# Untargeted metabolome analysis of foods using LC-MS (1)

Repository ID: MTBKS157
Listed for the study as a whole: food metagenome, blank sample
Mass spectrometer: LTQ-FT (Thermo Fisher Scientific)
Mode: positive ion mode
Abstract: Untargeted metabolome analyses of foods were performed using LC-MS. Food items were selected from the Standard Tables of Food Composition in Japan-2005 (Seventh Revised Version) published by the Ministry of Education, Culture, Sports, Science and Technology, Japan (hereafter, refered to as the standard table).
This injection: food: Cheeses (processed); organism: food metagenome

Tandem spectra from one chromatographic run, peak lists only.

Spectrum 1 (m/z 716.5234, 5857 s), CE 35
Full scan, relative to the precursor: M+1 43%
strong (>30%): 576.6317 577.5729
medium (5-30%): 575.5876

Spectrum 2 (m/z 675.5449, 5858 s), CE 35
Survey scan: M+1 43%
strong (>30%): 658.6681 659.6822
medium (5-30%): 203.2247 323.2025 417.4587 481.3699 532.8297 589.7043 600.6120 632.3173

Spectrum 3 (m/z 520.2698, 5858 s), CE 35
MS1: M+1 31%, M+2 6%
strong (>30%): 489.2370
medium (5-30%): 369.1117
weak (<5%): 293.1693 383.0816

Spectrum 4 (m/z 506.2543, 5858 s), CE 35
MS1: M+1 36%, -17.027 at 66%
strong (>30%): 489.1466
medium (5-30%): 221.0383 415.2910
weak (<5%): 280.0068 290.9762 292.9201 343.0607 400.2278 406.1256 487.8542

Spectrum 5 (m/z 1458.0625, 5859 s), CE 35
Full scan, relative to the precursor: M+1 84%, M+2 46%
strong (>30%): 675.2784 739.3669 754.3224 781.6392 837.5392 839.1843 1411.7905

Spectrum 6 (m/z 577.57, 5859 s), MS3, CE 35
strong (>30%): 175.1569 239.1013 240.0213 245.2238 263.0862 264.2792 302.1718 319.2889 320.4561 502.6944

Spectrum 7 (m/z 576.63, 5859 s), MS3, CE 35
strong (>30%): 189.1477 239.2509 263.2931 264.2786 297.3696 319.4260 483.9425 502.5178
medium (5-30%): 176.1866 501.5643

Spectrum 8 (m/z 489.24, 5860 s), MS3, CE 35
strong (>30%): 228.9814 293.1924 369.1974 383.1838
medium (5-30%): 203.1789 207.0336 209.2788 247.2621 263.1359 265.1534

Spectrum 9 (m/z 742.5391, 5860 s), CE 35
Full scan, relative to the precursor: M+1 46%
strong (>30%): 601.5405 602.5333

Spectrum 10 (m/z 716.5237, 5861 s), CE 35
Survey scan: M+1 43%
strong (>30%): 576.5599 577.5983
medium (5-30%): 575.5840

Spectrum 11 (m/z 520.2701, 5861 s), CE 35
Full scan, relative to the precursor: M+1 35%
strong (>30%): 489.1993
medium (5-30%): 369.0970 383.1493
weak (<5%): 293.1951

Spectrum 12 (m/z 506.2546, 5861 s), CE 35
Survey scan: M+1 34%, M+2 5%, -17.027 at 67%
strong (>30%): 489.0766
medium (5-30%): 446.2340
weak (<5%): 414.6556

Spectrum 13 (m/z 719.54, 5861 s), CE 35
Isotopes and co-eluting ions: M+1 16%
strong (>30%): 577.5809 578.6021
medium (5-30%): 575.5519 576.7226

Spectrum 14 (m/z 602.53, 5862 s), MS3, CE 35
strong (>30%): 263.2209 265.3264 319.4172 527.5809
medium (5-30%): 235.2361 245.3061 247.1704 264.3934 266.4239 335.2285

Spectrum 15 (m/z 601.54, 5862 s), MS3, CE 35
strong (>30%): 263.1939 265.2136 319.4310 527.4753
medium (5-30%): 189.1451 247.2408 249.1170 321.3032 425.8531 509.5440

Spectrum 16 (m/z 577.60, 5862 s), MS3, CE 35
strong (>30%): 176.0852 239.0897 240.1253 245.1368 262.6885 263.4716 319.5660 320.3817 502.7132
medium (5-30%): 247.4523

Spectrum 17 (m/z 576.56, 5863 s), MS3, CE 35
strong (>30%): 165.0246 181.1346 237.1145 239.2057 263.5952 264.3130 319.6356 320.4576
medium (5-30%): 240.1501 301.1431

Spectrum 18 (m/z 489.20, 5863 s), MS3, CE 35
strong (>30%): 293.1453 369.0849 383.2184
medium (5-30%): 185.1295 207.2935 209.2531 229.0675 232.9758 247.0587 265.1901

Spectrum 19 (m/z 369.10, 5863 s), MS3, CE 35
strong (>30%): 129.0654 185.0215 189.1086 232.9719 248.9303 263.2100
medium (5-30%): 105.1013 223.5641 322.8315

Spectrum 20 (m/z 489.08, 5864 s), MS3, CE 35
strong (>30%): 189.7953 209.0968 369.3756 383.1262
medium (5-30%): 156.6498 232.8282 281.2892 293.0229

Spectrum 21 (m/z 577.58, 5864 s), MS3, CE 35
strong (>30%): 175.0717 193.1476 222.4151 225.0633 236.1523 247.4553 255.2193 265.3599 320.4407 322.6006

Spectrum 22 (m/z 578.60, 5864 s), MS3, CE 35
strong (>30%): 237.2749 249.6703 264.3418
medium (5-30%): 201.0990

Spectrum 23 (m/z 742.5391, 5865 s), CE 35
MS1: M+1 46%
strong (>30%): 601.5281

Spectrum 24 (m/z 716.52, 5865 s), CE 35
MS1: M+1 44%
strong (>30%): 575.5103

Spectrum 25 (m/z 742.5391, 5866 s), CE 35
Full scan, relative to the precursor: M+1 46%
strong (>30%): 601.5535 602.6161

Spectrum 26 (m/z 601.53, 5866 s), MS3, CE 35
strong (>30%): 263.2208 265.3132 319.4326
medium (5-30%): 245.2371 247.3269 249.1946 321.4151 337.4817 527.6226 545.6655

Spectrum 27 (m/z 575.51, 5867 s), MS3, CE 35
strong (>30%): 239.1996 245.1571 263.2673 319.5169 501.6207
medium (5-30%): 185.2015 221.0536 297.4179 318.8671 519.5418

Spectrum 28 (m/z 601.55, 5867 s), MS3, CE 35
strong (>30%): 263.2920 265.2416 527.6653
medium (5-30%): 206.8665 235.1038 245.1488 319.4569 321.5724 325.3188 339.7513

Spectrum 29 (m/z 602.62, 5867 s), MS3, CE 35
strong (>30%): 221.2904 245.1266 264.4903 265.2891 266.3275 319.2194 527.4691 528.6609
medium (5-30%): 263.2580 320.3797

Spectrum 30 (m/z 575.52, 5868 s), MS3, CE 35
strong (>30%): 239.0306 263.1839 319.3278 501.5560
medium (5-30%): 245.1378 297.2474 301.2820 313.3217 317.2626 459.8484

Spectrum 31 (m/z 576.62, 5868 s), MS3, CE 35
strong (>30%): 238.9721 263.2848 319.2941 320.2739 501.5218 502.7864
medium (5-30%): 163.2738 237.0359 313.1493 520.1734

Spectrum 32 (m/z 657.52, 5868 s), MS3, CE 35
strong (>30%): 474.4341 598.3013
medium (5-30%): 184.1292 236.3526 614.5757

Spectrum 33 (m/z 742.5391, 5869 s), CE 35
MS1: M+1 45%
strong (>30%): 601.5474

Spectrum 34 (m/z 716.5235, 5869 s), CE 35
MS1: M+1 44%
strong (>30%): 575.5103

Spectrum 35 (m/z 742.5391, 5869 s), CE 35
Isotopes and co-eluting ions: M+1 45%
strong (>30%): 601.5878 602.5643

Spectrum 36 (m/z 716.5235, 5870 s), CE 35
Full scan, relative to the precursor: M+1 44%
strong (>30%): 575.5549
medium (5-30%): 576.5291

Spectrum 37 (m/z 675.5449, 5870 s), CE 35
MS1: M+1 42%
strong (>30%): 657.5342
medium (5-30%): 485.4999 534.6714 598.3963 656.7114
weak (<5%): 519.4754 580.1295 643.3454

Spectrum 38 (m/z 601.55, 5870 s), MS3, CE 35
strong (>30%): 247.2880 263.2700 265.3317 319.3209 527.5237
medium (5-30%): 175.1925 245.4068 321.3444 509.6445 545.4476

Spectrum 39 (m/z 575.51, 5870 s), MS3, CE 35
strong (>30%): 239.1266 245.2602 263.1965 319.3344 501.4880
medium (5-30%): 175.1656 177.0969 203.0206 313.2729 519.6336

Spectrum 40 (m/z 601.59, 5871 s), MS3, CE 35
strong (>30%): 247.2162 263.2467 265.3221 319.2564 527.6718
medium (5-30%): 205.1014 245.2700 301.2640 321.2727 509.6662

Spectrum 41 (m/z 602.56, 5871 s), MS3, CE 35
strong (>30%): 263.2256 265.2984 319.3239 320.3715
medium (5-30%): 247.3153 264.2487 266.1109 321.3336 527.4953 528.5940

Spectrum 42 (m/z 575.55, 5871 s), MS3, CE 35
strong (>30%): 239.1270 263.1943 319.3591 501.5610
medium (5-30%): 171.1303 175.1007 235.3911 245.2212 265.1685 283.0751

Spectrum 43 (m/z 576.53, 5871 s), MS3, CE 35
strong (>30%): 239.0427 245.2279 263.2690 319.3809 320.3773 501.6757
medium (5-30%): 189.1131 301.3350 431.7484 519.4692

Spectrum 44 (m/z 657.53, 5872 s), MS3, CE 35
strong (>30%): 555.0577 598.3806
medium (5-30%): 236.2393 264.1818 392.3164 474.4333
weak (<5%): 184.2989 601.5433

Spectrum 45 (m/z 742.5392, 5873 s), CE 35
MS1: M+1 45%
strong (>30%): 601.5331

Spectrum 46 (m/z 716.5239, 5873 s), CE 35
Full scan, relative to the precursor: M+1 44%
strong (>30%): 575.5815

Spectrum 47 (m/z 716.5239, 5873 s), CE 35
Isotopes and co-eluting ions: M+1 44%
strong (>30%): 575.5231
medium (5-30%): 576.5308

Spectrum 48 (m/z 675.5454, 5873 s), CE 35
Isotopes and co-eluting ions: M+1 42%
strong (>30%): 657.4418
medium (5-30%): 598.4570 643.2570

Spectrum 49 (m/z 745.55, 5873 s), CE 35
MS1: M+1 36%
strong (>30%): 604.6680
medium (5-30%): 602.6815 603.6705

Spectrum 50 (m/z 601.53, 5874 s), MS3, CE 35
strong (>30%): 247.2425 263.2786 265.3288 319.3138
medium (5-30%): 175.1243 245.3571 321.4791 509.5661 527.6097 545.5007

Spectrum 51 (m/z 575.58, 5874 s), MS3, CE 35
strong (>30%): 239.2420 263.3239 319.3463 501.5544
medium (5-30%): 163.0378 174.9997 199.1789 235.3040 245.1695 299.3091

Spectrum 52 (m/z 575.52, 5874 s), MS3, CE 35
strong (>30%): 239.1181 245.3104 263.2693 319.4359 501.5170 519.3867
medium (5-30%): 163.0217 174.9156 221.2527 313.4486

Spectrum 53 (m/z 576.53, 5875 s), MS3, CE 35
strong (>30%): 239.0724 263.2504 319.3010 501.6478
medium (5-30%): 175.3011 189.1349 245.3208 249.2760 335.4202 519.5184

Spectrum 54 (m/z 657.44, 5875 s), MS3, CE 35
strong (>30%): 598.3912
medium (5-30%): 250.6424 420.3239 474.7076 605.2418

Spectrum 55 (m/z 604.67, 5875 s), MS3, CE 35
strong (>30%): 265.8892 319.3481 339.2852 377.9871 530.7726
medium (5-30%): 273.1152 321.0461

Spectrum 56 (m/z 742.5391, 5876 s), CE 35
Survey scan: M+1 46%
strong (>30%): 602.5942 603.5453
medium (5-30%): 601.6534

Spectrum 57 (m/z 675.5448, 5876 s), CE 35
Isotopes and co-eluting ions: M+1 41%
strong (>30%): 657.4968 658.5193
medium (5-30%): 598.2703
weak (<5%): 336.3646 587.5585

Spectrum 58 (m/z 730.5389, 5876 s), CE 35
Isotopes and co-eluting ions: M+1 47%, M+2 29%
strong (>30%): 589.6059
weak (<5%): 575.4922

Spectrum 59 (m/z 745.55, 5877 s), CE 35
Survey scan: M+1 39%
strong (>30%): 603.7631 604.6060
medium (5-30%): 602.4204

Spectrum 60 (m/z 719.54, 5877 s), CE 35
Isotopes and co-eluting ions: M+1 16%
strong (>30%): 576.7206 577.5391 578.5329
medium (5-30%): 575.5607

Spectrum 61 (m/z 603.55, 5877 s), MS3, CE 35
strong (>30%): 264.2480 265.3329 266.1981 267.2289 322.3561 324.9042 339.3884 385.3101 529.7723 547.5009

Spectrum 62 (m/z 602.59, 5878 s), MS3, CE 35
strong (>30%): 264.3143 265.2936 266.2107 405.5526
medium (5-30%): 338.1748

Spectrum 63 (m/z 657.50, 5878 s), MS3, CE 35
strong (>30%): 474.7164 598.4160
medium (5-30%): 264.2868

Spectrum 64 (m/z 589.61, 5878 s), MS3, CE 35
strong (>30%): 319.5495 515.3998
medium (5-30%): 225.0835 235.3287 253.4711 255.5517 327.4017 339.0770 368.0916 571.4843

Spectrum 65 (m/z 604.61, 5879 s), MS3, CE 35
strong (>30%): 173.9737 217.3529 237.9315 265.2807 266.4019 319.6057 339.2834 389.6052 397.8267 530.8049

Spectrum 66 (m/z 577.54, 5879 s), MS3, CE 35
strong (>30%): 237.3762 239.2663 264.2265 265.3474 503.5991
medium (5-30%): 220.3889 294.3680 313.3511 319.4745 321.2107

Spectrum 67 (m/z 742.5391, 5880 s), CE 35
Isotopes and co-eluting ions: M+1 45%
strong (>30%): 603.5920
medium (5-30%): 601.5280 602.7007

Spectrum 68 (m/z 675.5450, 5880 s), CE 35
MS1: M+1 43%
strong (>30%): 659.5760
medium (5-30%): 351.2681 433.9376 494.3190 527.6485 536.3699 561.8389 631.5419 658.4861
weak (<5%): 449.6913

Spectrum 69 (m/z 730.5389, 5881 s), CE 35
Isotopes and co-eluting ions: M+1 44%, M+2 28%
strong (>30%): 589.5051
weak (<5%): 575.6564

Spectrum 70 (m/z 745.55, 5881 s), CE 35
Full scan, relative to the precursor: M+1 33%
strong (>30%): 604.6058
medium (5-30%): 602.6304 603.5316

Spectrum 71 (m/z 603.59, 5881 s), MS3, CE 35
strong (>30%): 247.0463 264.3546 265.3463
medium (5-30%): 188.1606 263.4847 266.2192 319.7874 321.4681 322.4233 339.4356

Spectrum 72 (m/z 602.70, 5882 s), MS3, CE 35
strong (>30%): 177.1565 248.2698 265.2946 266.2235 319.2929 321.1055 529.6447
medium (5-30%): 247.1229 365.5140 393.2420

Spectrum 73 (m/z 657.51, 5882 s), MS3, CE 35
strong (>30%): 474.7540 598.3929
medium (5-30%): 236.4297
weak (<5%): 474.0066 613.8687 639.7079

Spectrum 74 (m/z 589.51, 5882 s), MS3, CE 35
strong (>30%): 175.3104 244.9989 253.1771 263.2963 319.4008 515.4527
medium (5-30%): 221.1428 237.1393 265.3276 313.3572

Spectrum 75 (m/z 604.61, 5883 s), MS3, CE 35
strong (>30%): 264.5010 298.2632 302.4679 339.9698 375.7551 530.8886
medium (5-30%): 261.4140 320.3004 508.5012 520.6143

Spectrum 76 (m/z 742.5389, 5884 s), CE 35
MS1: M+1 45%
strong (>30%): 603.0335 603.7242
medium (5-30%): 601.5282

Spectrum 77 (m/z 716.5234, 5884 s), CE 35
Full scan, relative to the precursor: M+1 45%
strong (>30%): 576.5781
medium (5-30%): 575.8032 577.5659

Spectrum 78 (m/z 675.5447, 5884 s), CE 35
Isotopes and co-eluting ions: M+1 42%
strong (>30%): 657.6264 658.5684
medium (5-30%): 551.3077 587.5374 588.6260 599.6786
weak (<5%): 293.3076 598.5976

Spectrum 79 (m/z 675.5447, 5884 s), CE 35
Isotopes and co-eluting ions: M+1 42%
strong (>30%): 658.4760 659.6324
medium (5-30%): 209.2293 420.4737 422.9819 449.4407 494.5180 589.5351 599.5927
weak (<5%): 305.3056

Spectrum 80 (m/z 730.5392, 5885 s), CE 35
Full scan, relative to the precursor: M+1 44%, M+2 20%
strong (>30%): 589.5175
medium (5-30%): 575.4697

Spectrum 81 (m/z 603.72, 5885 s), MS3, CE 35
strong (>30%): 203.4596 263.0174 263.8316 264.5071 265.3369 266.2899 319.3381 320.2000 339.4788 494.0680

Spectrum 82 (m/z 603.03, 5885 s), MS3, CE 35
strong (>30%): 264.3959 265.3446 266.2653 267.3602 510.9885
medium (5-30%): 222.1882 247.5375 279.3489 323.5495 529.4750

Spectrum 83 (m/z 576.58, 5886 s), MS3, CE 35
strong (>30%): 235.1172 238.9344 245.4758 246.2413 263.3140 301.5480 319.2891 320.4520 502.6808
medium (5-30%): 264.2596

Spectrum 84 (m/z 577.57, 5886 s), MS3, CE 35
strong (>30%): 239.0785 240.0431 263.3508 264.2847 265.3134 319.5099 320.2725 502.7880 520.5512
medium (5-30%): 284.3115

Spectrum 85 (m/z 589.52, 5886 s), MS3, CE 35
strong (>30%): 245.3106 253.0360 263.2017 265.4484 319.4764
medium (5-30%): 175.3233 227.3622 301.3963 515.7374 533.7205

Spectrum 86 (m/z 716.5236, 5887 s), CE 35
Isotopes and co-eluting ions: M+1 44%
strong (>30%): 576.5734 577.5611
medium (5-30%): 575.7594

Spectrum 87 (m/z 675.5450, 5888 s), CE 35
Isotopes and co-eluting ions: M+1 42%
strong (>30%): 659.6184
medium (5-30%): 417.0213 422.2760 484.2238 515.7603 531.5110 573.2904 588.4123 599.4863 658.4910

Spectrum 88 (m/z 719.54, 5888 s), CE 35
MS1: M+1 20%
strong (>30%): 577.5575 578.5565
medium (5-30%): 575.4735 576.6634

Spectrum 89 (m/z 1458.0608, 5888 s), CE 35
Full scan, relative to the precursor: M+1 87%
strong (>30%): 528.5505 744.7106 752.8875 996.2610 1119.8583
medium (5-30%): 1076.3594

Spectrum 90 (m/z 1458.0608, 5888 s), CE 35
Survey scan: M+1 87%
strong (>30%): 493.9104 716.6224 742.6528 769.0962
medium (5-30%): 1079.5533

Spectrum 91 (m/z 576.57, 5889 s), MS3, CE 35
strong (>30%): 239.0973 240.0334 263.2182 264.2261 319.4357 320.4537 376.6254 502.7198
medium (5-30%): 189.3206 246.2687

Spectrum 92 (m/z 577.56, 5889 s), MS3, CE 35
strong (>30%): 176.0265 236.9838 239.1921 239.9029 263.3045 264.4561 265.3660 313.7792 319.7959 502.5060

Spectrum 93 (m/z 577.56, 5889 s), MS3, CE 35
strong (>30%): 164.1653 177.4350 202.3832 221.9273 235.9433 240.1107 241.0263 263.2778 391.6954 397.0740

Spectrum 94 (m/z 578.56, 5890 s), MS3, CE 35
strong (>30%): 196.6990 239.5263 263.2331 264.0776 265.3214 319.5353 320.4091 336.2123
medium (5-30%): 163.8197 240.2160

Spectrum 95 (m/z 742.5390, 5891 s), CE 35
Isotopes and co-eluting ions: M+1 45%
strong (>30%): 601.5513 602.5590

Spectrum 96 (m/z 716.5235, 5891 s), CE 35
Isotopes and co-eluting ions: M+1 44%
strong (>30%): 576.0159 576.6285 577.5484

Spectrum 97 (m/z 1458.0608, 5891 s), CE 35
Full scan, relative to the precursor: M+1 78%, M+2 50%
strong (>30%): 479.7043
medium (5-30%): 470.8497

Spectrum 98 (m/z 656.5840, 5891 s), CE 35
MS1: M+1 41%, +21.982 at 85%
strong (>30%): 383.4222 411.3907 439.3757 467.5161 495.4843 523.5217
medium (5-30%): 639.1395
weak (<5%): 355.3787 585.6877 595.1295

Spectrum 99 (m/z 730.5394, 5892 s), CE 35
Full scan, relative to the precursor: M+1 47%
strong (>30%): 589.5396 590.5584
weak (<5%): 575.5339 576.5077

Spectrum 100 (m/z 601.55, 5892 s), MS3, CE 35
strong (>30%): 263.2186 265.2098
medium (5-30%): 176.9173 193.2337 241.2000 319.2946 321.4189 337.6409 339.4895 527.4951

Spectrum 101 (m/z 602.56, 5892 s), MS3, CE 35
strong (>30%): 265.3005 319.2573 527.6565
medium (5-30%): 245.2585 247.1874 263.1912 266.4001 339.5099 509.4152 528.7642

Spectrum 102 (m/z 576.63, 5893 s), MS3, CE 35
strong (>30%): 258.6006 264.1738 273.1280 296.4102 335.6423
medium (5-30%): 163.0223 254.5000 320.4557 520.5284

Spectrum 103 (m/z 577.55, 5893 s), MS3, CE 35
strong (>30%): 240.0399 263.3015 319.2954 502.5146
medium (5-30%): 249.3441 264.0833 298.2948 320.3980 467.7486 484.6069

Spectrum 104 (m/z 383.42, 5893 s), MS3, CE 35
strong (>30%): 136.9782 183.0779 211.0359 293.5523 347.7885
medium (5-30%): 108.8820 123.0714 124.8187 154.7085 192.9965

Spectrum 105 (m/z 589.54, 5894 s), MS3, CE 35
strong (>30%): 239.2802 245.1788 253.1151 263.3676 265.3665 515.4855
medium (5-30%): 217.1429 298.5880 389.3917 470.3767

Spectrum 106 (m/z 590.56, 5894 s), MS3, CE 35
strong (>30%): 203.4217 253.4298 263.3847 319.4267 320.4848 327.3500 330.0788 375.5331 413.7504 497.5394

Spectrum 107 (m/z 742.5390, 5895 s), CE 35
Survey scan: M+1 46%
strong (>30%): 601.5244

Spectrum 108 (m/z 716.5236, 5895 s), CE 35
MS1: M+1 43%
strong (>30%): 575.5414

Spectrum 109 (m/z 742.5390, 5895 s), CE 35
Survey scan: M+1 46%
strong (>30%): 601.5577 602.6293

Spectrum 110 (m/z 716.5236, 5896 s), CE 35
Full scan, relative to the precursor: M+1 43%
strong (>30%): 575.5366
medium (5-30%): 576.6105

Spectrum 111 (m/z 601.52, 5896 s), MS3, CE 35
strong (>30%): 263.2603 265.3267 319.4152 321.2698 527.5784
medium (5-30%): 175.2372 189.1617 247.2730 415.7826 545.6801

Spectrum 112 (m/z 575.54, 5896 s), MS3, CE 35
strong (>30%): 239.1654 263.2722 319.3257 501.5410
medium (5-30%): 175.2723 193.2562 203.2616 213.3020 245.1889 519.5054

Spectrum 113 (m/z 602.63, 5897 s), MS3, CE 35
strong (>30%): 263.2455 265.3220 266.4257 319.2485 320.2993
medium (5-30%): 247.1015 264.2952 302.3267 510.4884 528.4703

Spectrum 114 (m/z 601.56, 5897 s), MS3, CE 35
strong (>30%): 247.3218 263.2159 265.3083 319.4031 321.3843 527.5827
medium (5-30%): 205.1023 245.2399 339.5447 545.6282

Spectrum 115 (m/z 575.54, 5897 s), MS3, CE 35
strong (>30%): 239.0999 245.3103 263.3122 319.3445 501.5904
medium (5-30%): 221.2467 249.3475 297.4720 301.4211 313.3151

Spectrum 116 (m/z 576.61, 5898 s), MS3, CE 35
strong (>30%): 239.0365 263.3581 319.4058
medium (5-30%): 174.9503 221.0373 243.3650 245.4386 301.2913 313.2237 501.8171

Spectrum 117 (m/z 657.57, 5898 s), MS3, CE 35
strong (>30%): 474.4933 598.4571
medium (5-30%): 184.2837 220.9359 256.5986 320.6951 393.4338
weak (<5%): 210.5153 264.4912 337.3064

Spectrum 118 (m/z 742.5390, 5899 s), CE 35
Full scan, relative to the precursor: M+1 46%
strong (>30%): 601.5345
